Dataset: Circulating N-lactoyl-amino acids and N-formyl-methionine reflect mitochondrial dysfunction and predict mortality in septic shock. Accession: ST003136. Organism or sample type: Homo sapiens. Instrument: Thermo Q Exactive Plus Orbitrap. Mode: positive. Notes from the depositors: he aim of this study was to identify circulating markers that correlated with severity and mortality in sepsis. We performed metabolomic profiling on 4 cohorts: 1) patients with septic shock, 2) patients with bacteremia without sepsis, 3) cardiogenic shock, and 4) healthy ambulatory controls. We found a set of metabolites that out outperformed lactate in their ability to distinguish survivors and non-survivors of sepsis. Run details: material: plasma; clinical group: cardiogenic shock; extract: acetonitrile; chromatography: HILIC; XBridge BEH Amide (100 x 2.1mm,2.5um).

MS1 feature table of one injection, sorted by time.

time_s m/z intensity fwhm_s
474 364.154 1.2e5 13
474 242.907 3.7e4 41
474 239.001 3.4e4 63
474 279.686 2.8e4 24
475 236.998 5.6e4 102
475 221.149 3.0e4 9
479 376.993 3.6e4 76
480 164.930 2.9e5 50
480 144.113 1.1e5 13
480 190.131 5.1e4 12
480 211.116 3.9e4 12
481 75.055 3.6e5 68
481 290.269 2.8e4 265
483 205.155 3.7e5 19
483 157.108 5.7e4 6
483 542.102 3.7e4 19
483 141.113 3.3e4 12
484 219.083 3.4e5 13
484 129.113 5.6e4 18
484 241.064 4.2e4 9
484 325.047 3.4e4 8
484 301.086 2.7e4 9
485 235.057 7.8e4 14
485 179.090 6.2e4 14
487 175.113 5.5e5 16
487 175.127 5.3e5 18
487 246.181 3.5e5 9
487 213.075 1.5e5 16
487 177.061 1.4e5 32
487 114.103 6.0e4 18
487 146.092 5.2e4 16
487 253.096 4.7e4 16
487 520.121 4.6e4 18
487 217.053 4.1e4 13
487 148.109 3.2e4 8
487 371.212 3.1e4 9
488 175.125 2.8e5 19
488 112.087 1.6e5 18
488 145.108 1.1e5 15
488 349.230 9.5e4 11
488 85.076 8.3e4 35
488 297.041 6.8e4 20
488 174.088 4.6e4 24
488 173.103 4.0e4 15
488 87.079 3.2e4 15
488 116.082 2.9e4 203
489 147.106 8.0e4 14
489 252.134 5.9e4 14
489 73.063 4.0e4 18
489 365.188 3.5e4 9
490 70.065 3.2e5 24
490 191.139 3.1e5 14
490 177.123 2.8e5 19
490 157.108 8.7e4 16
490 147.118 8.1e4 18
490 499.132 5.4e4 15
490 198.104 5.1e4 14
490 507.125 4.3e4 13
490 130.081 4.3e4 9
490 493.118 3.1e4 15
490 313.015 3.0e4 24
492 127.098 5.4e5 5
492 158.092 4.4e5 18
492 359.164 2.3e5 11
492 207.050 2.0e5 17
492 231.069 1.1e5 19
492 183.110 1.0e5 10
492 112.076 6.5e4 40
492 205.092 5.4e4 13
492 399.156 4.5e4 15
492 142.086 4.5e4 19
492 134.094 3.7e4 32
492 527.131 3.4e4 15
492 479.122 3.2e4 10
492 337.182 3.0e4 13
492 505.150 3.0e4 17
492 758.568 2.8e4 14
493 99.092 4.5e5 11
493 118.123 4.3e5 9
493 75.055 3.8e5 11
493 98.096 1.8e5 10
493 85.065 1.1e5 17
493 536.078 9.2e4 22
493 117.102 8.5e4 24
493 101.107 6.2e4 26
493 485.143 5.8e4 14
493 144.138 5.7e4 10
493 345.148 5.5e4 14
493 74.023 5.1e4 18
493 162.125 4.8e4 14
493 139.050 4.0e4 217
493 521.114 3.0e4 18
493 150.027 2.9e4 27
494 128.071 5.0e5 18
494 129.102 4.7e5 18
494 185.069 1.7e5 15
494 273.080 1.5e5 20
494 492.114 1.4e5 26
494 311.035 1.1e5 18
494 113.107 9.4e4 13
494 527.251 5.1e4 9
494 161.121 4.7e4 13
494 82.065 4.2e4 19
494 638.219 3.8e4 15
494 171.053 3.4e4 19
494 225.207 2.8e4 124
495 514.096 1.7e5 20
495 289.053 1.2e5 18
495 155.079 1.2e5 35
495 179.128 9.5e4 11
495 260.197 9.2e4 9
495 357.249 7.8e4 10
495 477.150 7.5e4 18
495 558.060 5.5e4 19
495 247.043 4.6e4 19
495 463.161 4.4e4 14
495 375.138 4.4e4 14
495 190.157 4.1e4 11
495 293.218 3.9e4 9
495 168.096 2.7e4 28
495 276.054 2.7e4 17
499 144.102 8.7e4 18
499 130.082 4.2e4 12
500 80.049 4.0e5 13
500 116.090 7.1e4 35
500 130.159 6.1e4 273
500 133.092 3.2e4 30
502 118.123 4.1e5 9
502 116.074 3.3e4 13
502 133.102 3.0e4 27
502 116.067 2.7e4 17
507 147.108 5.1e4 16
513 130.123 3.3e4 12
520 175.113 5.8e4 22
527 128.953 6.6e5 32
529 298.187 7.1e4 17
534 446.135 2.7e4 176
538 734.975 8.8e4 56
538 471.976 8.1e4 91
538 345.017 3.1e4 56
541 99.067 6.6e4 372
541 368.000 3.0e4 26
542 147.076 6.0e5 104
542 405.947 1.5e5 82
542 315.072 1.3e5 12
542 712.993 1.2e5 47
542 390.976 6.5e4 74
542 708.037 6.4e4 47
543 756.957 5.6e4 56
543 691.011 5.4e4 45
543 154.061 4.0e4 137
543 345.987 3.0e4 53
545 159.149 1.0e5 27
545 365.996 7.5e4 72
545 735.979 3.1e4 55
549 389.973 5.3e5 81
549 130.050 4.6e5 100
549 344.014 2.4e5 65
549 331.054 2.1e5 55
549 302.019 1.7e5 66
549 383.965 1.6e5 69
549 324.001 1.2e5 65
549 487.950 1.0e5 81
549 443.986 9.8e4 70
549 363.035 6.8e4 74
549 509.932 4.4e4 83
549 423.986 4.4e4 74
549 565.927 2.8e4 77
550 381.986 4.8e4 62
550 467.950 4.8e4 81
550 387.977 3.8e4 58
550 713.997 3.6e4 53
555 315.095 3.1e4 56
560 465.968 1.2e5 81
560 214.032 8.5e4 123
560 445.968 6.2e4 79
568 103.123 3.5e4 50
569 128.953 6.7e5 17
575 132.077 3.1e4 17
582 128.953 6.9e5 12
593 132.077 2.9e4 17
598 128.953 7.6e5 12
598 156.077 5.9e5 21
607 154.061 3.3e4 50
611 132.077 3.1e4 21
611 206.067 2.9e4 326
613 128.953 7.7e5 15
613 142.948 4.3e5 118
617 147.113 4.5e5 69
630 116.071 4.3e5 8
634 128.953 7.4e5 11
634 156.077 4.6e5 62
635 322.910 3.3e4 144
639 116.071 4.2e5 12
650 186.995 2.8e4 199
651 315.070 3.7e4 42
658 142.948 4.7e5 33
660 236.899 4.5e4 157
667 242.907 5.5e4 173
674 142.948 4.9e5 16
